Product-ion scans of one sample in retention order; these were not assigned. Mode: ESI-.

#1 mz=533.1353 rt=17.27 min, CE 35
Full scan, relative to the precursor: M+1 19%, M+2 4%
191.0968:100 281.0677:23 312.0835:10 403.3259:19 404.1202:48 429.2966:51 487.1690:69 497.4427:25 514.9319:37

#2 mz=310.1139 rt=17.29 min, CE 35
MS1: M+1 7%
127.9781:100 183.9892:3 265.2887:2 266.1350:4

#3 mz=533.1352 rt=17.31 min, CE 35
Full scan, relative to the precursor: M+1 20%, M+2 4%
191.0317:100 417.3287:34 447.0736:15

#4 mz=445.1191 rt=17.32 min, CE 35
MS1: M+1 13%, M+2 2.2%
150.0745:5 176.8757:5 191.2091:6 214.1544:4 219.2103:7 237.1171:7 268.9953:8 310.7578:9 311.8882:7 312.8942:8 315.9102:90 339.0785:8 341.2228:39 355.1269:65 356.9453:4 360.0175:13 361.1057:5 398.8120:15 401.1931:23 426.9206:100

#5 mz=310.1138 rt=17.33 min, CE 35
127.9345:100 183.9565:5 266.1136:3

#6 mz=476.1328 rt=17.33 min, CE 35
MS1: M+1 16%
242.9791:7 256.0378:20 262.0306:36 306.1818:11 326.0588:13 342.1172:89 345.9934:13 347.1870:69 369.6832:6 385.9334:15 388.3423:17 413.2107:7 417.3710:15 429.9951:21 432.1294:55 433.2362:9 457.9443:100 466.4104:7

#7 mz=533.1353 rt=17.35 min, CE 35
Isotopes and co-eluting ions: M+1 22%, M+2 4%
191.2167:21 233.1984:96 308.9641:31 353.1258:43 365.9961:100 404.0163:21 489.2557:56 514.8997:26

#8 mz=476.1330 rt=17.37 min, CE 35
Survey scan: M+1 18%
190.9698:36 252.9210:24 281.9355:6 303.0755:31 340.9501:9 342.0135:53 347.0094:100 363.9290:10 372.2975:80 378.0123:30 385.2661:43 386.2698:40 387.8210:8 396.1238:24 413.7425:18 429.3448:43 430.1997:22 432.0899:51 434.9538:26 440.1512:29 441.0235:13 456.0923:14 458.2740:71

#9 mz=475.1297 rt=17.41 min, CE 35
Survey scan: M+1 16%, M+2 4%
133.8328:37 198.9512:14 286.1576:26 297.8808:75 308.8805:22 315.1214:32 342.2766:43 347.0806:100 370.0585:14 372.0202:56 386.4594:57 389.3030:21 416.4586:48 431.9472:38 439.8161:18 457.4443:26

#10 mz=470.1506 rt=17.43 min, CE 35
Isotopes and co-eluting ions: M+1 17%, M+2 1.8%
341.1621:100 342.1795:13

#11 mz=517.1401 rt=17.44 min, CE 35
175.1072:100 234.8826:39 341.1693:45 418.8441:22 457.5142:52 460.7812:62 473.2691:31

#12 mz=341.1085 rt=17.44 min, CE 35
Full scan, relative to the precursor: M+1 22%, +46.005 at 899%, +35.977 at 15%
100.9794:9 112.9972:20 119.0482:16 124.9440:3 143.0542:24 149.0316:4 160.9206:24 174.1410:3 178.9653:100 250.9803:2 295.0912:34 297.0366:2 323.1319:3

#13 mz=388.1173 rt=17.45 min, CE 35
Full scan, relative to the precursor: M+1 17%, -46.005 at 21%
341.2911:13 342.1679:100

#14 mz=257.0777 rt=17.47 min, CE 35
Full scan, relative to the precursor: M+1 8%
127.9607:100

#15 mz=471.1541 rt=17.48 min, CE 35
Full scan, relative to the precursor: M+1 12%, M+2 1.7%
341.1741:100 342.1410:7

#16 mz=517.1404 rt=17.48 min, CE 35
173.9980:18 187.0036:20 383.0976:14 499.2296:100

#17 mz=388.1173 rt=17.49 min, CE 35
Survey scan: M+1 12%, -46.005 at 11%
341.1786:7 342.1735:100

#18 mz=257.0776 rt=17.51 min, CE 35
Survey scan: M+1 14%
127.9428:100

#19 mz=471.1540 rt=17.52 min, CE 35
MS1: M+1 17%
341.1794:100 342.2817:7

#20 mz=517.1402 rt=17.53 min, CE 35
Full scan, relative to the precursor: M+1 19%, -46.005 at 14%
174.9173:100 261.1817:7 327.1547:55 349.8888:9 388.4055:11 401.1713:8 402.4063:33 410.8662:4 417.9668:34 427.1733:20 457.1221:25 498.7094:9

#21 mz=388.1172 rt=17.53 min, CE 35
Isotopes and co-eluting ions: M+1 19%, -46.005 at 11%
259.0041:2 341.2808:9 342.2724:100

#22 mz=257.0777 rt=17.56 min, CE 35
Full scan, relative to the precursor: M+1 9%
127.9529:100

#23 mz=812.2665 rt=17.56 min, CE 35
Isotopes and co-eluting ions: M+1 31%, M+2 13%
469.9673:48 503.5349:54 599.7040:57 666.1473:82 712.2198:100 740.1335:54

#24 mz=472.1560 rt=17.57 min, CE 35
305.3572:3 341.2497:87 342.1831:100 343.2104:78 388.2339:4 426.1726:6 428.3033:3 454.0341:4

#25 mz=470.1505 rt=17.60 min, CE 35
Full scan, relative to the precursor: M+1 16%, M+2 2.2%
341.1651:100

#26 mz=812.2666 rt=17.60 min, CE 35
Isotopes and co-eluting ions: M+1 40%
470.0416:100 677.7638:18 682.3830:24 768.3395:7

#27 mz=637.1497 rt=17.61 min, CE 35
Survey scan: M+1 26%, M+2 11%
295.0839:100 502.7656:5 572.6499:4

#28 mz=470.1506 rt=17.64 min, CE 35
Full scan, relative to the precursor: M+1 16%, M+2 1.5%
341.2054:100

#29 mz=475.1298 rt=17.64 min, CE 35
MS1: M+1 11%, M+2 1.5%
133.0351:22 284.9788:8 299.2544:13 328.6896:15 341.0224:27 345.1049:8 346.2419:18 371.3740:15 385.1302:36 386.9074:24 391.1577:3 413.1498:5 429.2863:32 431.1562:12 446.2145:4 455.1290:15 456.8814:100 457.5135:5

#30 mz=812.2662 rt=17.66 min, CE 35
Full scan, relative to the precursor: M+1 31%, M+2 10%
470.1791:100 621.4052:36 708.0690:20 790.6666:36

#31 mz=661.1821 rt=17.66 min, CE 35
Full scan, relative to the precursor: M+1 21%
403.4409:4 435.0261:5 453.2584:5 471.2503:43 494.3660:3 513.3375:16 567.3360:8 569.3212:3 585.2464:23 587.3818:2 601.3482:9 611.3610:3 617.3350:3 619.3655:10 629.2648:100 643.2723:21

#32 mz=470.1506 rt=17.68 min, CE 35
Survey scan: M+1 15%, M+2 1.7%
341.2483:100

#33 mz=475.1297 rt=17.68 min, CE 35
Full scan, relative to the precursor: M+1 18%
299.3364:8 309.0799:11 341.1104:34 342.3492:5 345.2610:16 346.2144:8 371.3035:9 384.3565:4 385.0290:15 394.9873:30 403.3129:3 412.9053:10 417.2829:4 429.2622:3 430.3458:4 431.0139:6 439.1465:6 454.9766:3 456.9739:100

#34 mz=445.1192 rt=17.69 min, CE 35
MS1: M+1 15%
235.0362:7 253.0031:13 259.2663:7 284.1652:13 310.9936:15 313.1116:20 314.7645:23 316.0847:97 329.3590:14 333.1331:17 340.9968:100 345.1460:7 355.1363:26 367.2297:9 370.4003:8 374.4191:6 381.1995:21 382.3683:19 383.0739:21 401.0011:15 427.0681:93

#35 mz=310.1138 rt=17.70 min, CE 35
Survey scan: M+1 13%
128.0179:100 181.0518:3 184.0350:6 266.1004:4

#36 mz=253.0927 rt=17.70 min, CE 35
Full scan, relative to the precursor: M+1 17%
102.9798:3 128.0546:4 128.8985:3 132.8713:8 167.1685:5 178.9771:10 190.9929:5 193.0293:7 206.9771:100 209.1379:5 211.2199:8 225.2130:12 235.1428:15

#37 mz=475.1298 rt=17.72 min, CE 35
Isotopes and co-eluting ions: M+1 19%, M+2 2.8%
132.9869:21 166.1472:9 191.0111:16 257.1219:11 266.9176:22 281.2783:21 284.7966:7 312.7864:9 316.0704:6 325.0114:8 329.0822:7 333.0015:17 338.7856:15 344.1854:2 345.3918:6 370.9370:8 384.4588:14 385.3354:29 413.0287:47 428.8435:53 431.1139:54 438.7370:16 456.8891:100

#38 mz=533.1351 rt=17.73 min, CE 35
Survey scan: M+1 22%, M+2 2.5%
191.2170:56 251.0146:14 306.9964:26 325.0549:6 366.0367:9 405.1957:20 406.0067:12 436.0931:19 486.9805:49 488.8121:100 498.0703:12 524.6672:13

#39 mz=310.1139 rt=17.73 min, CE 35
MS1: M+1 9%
127.9399:100 181.0708:2 184.0318:4 266.1129:3

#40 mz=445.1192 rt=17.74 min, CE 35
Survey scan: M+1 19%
150.8696:16 217.8482:7 228.1031:3 233.0946:3 248.9126:9 271.0280:3 278.1635:5 309.1533:10 311.2813:4 312.0595:11 313.0364:4 316.0407:89 318.9737:8 326.1725:13 341.1127:56 347.1779:6 352.0991:11 354.8621:9 382.9950:3 397.1567:3 399.1591:22 401.1641:6 408.8203:18 418.9688:4 427.0661:100

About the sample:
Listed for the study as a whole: Petroselinum crispum, blank sample
MS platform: LTQ-FT (Thermo Fisher Scientific)
This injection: cultivar: Paramount; tissue: root; treatment: cultivation shelf grown, 34S labeled; organism: Petroselinum crispum
Project: LC-MS analysis of parsley
Accession: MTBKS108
